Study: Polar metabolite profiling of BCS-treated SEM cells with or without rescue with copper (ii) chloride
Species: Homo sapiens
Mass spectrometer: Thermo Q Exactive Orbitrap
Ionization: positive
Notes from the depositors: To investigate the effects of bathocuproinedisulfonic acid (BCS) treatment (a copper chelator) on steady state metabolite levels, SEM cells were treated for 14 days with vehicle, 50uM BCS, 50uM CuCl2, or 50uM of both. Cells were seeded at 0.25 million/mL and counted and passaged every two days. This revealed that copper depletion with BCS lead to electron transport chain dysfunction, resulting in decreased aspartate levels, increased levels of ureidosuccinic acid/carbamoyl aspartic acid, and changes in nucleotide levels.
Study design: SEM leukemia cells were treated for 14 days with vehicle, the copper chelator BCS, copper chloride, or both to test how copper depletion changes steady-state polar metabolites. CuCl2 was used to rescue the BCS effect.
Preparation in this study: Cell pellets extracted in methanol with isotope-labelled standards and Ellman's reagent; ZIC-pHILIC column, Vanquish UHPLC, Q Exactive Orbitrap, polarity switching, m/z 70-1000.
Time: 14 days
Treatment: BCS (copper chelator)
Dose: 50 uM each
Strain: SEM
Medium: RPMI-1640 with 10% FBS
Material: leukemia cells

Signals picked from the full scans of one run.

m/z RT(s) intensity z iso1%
152.054 391 4.7e5 - -
170.118 391 1.7e5 - -
386.162 391 1.2e5 - -
428.383 391 1.1e5 - -
208.170 391 8.0e4 - -
721.502 393 4.9e5 - -
461.358 393 3.4e5 1 25
302.243 393 1.7e5 - -
457.303 393 1.1e5 - -
308.117 393 8.7e4 - -
279.093 393 7.3e4 - -
94.065 393 6.7e4 - -
109.101 393 6.6e4 - -
519.260 393 6.5e4 - -
118.065 394 1.5e5 - -
272.088 394 6.8e4 - -
193.002 396 8.0e4 - -
161.096 396 7.6e4 - -
217.082 397 7.6e5 1 11
175.108 397 7.5e4 - -
127.050 397 6.5e4 - -
215.139 399 1.3e5 - -
202.017 400 9.6e4 - -
466.906 400 6.6e4 - -
178.123 403 2.4e5 - -
115.123 403 7.9e4 - -
111.055 405 2.2e5 - -
375.006 405 1.7e5 - -
404.981 405 1.4e5 - -
118.123 405 1.2e5 - -
172.097 405 1.0e5 - -
252.997 405 6.4e4 - -
359.012 406 2.7e5 - -
304.050 406 2.4e5 - -
372.991 406 2.2e5 - -
782.955 406 2.1e5 1 40
438.059 406 1.5e5 - -
391.002 406 1.3e5 - -
79.021 406 1.0e5 - -
373.279 406 7.4e4 - -
